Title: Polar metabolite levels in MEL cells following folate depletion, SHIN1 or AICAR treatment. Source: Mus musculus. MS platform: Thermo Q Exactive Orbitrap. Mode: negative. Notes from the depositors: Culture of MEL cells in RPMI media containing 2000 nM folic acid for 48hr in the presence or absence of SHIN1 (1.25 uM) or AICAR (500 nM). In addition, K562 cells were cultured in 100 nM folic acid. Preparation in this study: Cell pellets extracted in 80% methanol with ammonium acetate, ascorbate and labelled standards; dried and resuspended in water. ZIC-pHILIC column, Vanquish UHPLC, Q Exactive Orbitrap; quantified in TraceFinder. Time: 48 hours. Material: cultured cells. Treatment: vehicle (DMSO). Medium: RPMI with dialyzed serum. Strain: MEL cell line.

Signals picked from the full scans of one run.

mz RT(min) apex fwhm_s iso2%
447.058 7.48 1.8e5 7 -
103.999 7.48 1.2e5 16 -
341.036 7.48 9.9e4 9 -
135.971 7.48 9.6e4 16 -
314.051 7.48 7.0e4 11 -
259.093 7.52 6.7e5 14 -
285.072 7.52 5.5e5 11 -
277.056 7.52 3.2e5 25 -
397.062 7.52 2.2e5 9 -
172.958 7.52 2.1e5 16 -
144.006 7.52 2.0e5 16 -
220.046 7.52 1.8e5 11 -
374.053 7.52 1.5e5 9 -
204.027 7.52 1.5e5 9 -
130.051 7.52 1.3e5 14 -
461.074 7.52 1.2e5 9 -
90.971 7.52 1.2e5 16 -
110.024 7.52 1.1e5 18 -
222.061 7.52 8.9e4 9 -
158.009 7.52 7.6e4 9 -
153.030 7.52 7.3e4 9 -
109.040 7.52 7.3e4 11 -
247.045 7.55 9.0e5 11 -
189.021 7.55 7.4e5 11 -
304.035 7.55 6.9e5 9 -
288.072 7.55 4.5e5 16 -
215.019 7.55 3.8e5 11 -
361.058 7.55 3.6e5 9 -
215.067 7.55 2.5e5 30 -
111.020 7.55 2.3e5 9 -
263.021 7.55 1.8e5 9 -
293.032 7.55 1.8e5 11 -
185.056 7.55 1.8e5 21 -
209.030 7.55 1.7e5 16 -
247.026 7.55 1.7e5 9 -
389.036 7.55 1.5e5 9 -
243.062 7.55 9.9e4 14 -
271.057 7.55 9.8e4 9 -
86.025 7.55 9.7e4 14 -
322.077 7.55 8.4e4 11 -
288.053 7.59 8.9e5 9 -
114.019 7.59 7.3e5 16 -
144.030 7.59 6.3e5 21 -
208.993 7.59 6.2e5 11 -
219.042 7.59 5.6e5 9 -
784.153 7.59 4.4e5 14 -
189.090 7.59 3.6e5 9 -
171.030 7.59 3.2e5 23 -
375.074 7.59 2.8e5 9 -
364.081 7.59 2.3e5 9 -
290.032 7.59 2.1e5 9 -
391.571 7.59 2.1e5 14 -
299.040 7.59 2.1e5 14 -
317.032 7.59 1.9e5 9 -
259.026 7.59 1.7e5 9 -
212.075 7.59 1.7e5 11 -
269.030 7.59 1.6e5 9 -
188.024 7.59 1.5e5 9 -
202.048 7.59 1.5e5 7 -
248.045 7.59 1.4e5 11 -
321.046 7.59 1.4e5 11 -
281.248 7.59 1.2e5 14 -
234.061 7.59 1.1e5 14 -
201.051 7.59 1.0e5 16 -
189.051 7.59 9.9e4 14 -
410.563 7.59 9.6e4 14 -
137.104 7.59 9.5e4 14 -
319.078 7.59 9.0e4 14 -
376.118 7.59 8.0e4 9 -
153.019 7.63 6.9e5 18 -
297.046 7.63 3.4e5 21 -
219.016 7.63 2.5e5 11 -
255.035 7.63 2.0e5 18 -
219.049 7.63 1.6e5 9 -
105.048 7.67 8.6e5 11 -
105.013 7.67 7.9e5 14 -
105.008 7.67 5.8e5 9 -
330.979 7.67 5.6e5 18 -
214.035 7.67 2.2e5 21 -
219.118 7.67 1.9e5 18 -
160.977 7.67 1.0e5 16 -
219.042 7.71 8.7e5 9 -
105.029 7.71 5.7e5 11 -
211.046 7.71 5.5e5 14 -
105.026 7.71 5.0e5 11 -
287.021 7.71 1.7e5 11 -
105.544 7.71 1.5e5 11 -
222.039 7.71 1.5e5 18 -
72.993 7.74 8.5e5 16 -
104.991 7.74 8.3e5 9 -
318.046 7.74 6.2e5 16 -
105.025 7.74 5.9e5 14 -
105.010 7.74 5.7e5 11 -
105.032 7.74 5.3e5 9 -
131.015 7.74 5.0e5 23 -
119.035 7.74 4.4e5 16 -
204.087 7.74 3.8e5 11 -
165.019 7.74 3.0e5 55 -
420.144 7.74 2.4e5 11 -
105.006 7.74 2.3e5 14 -
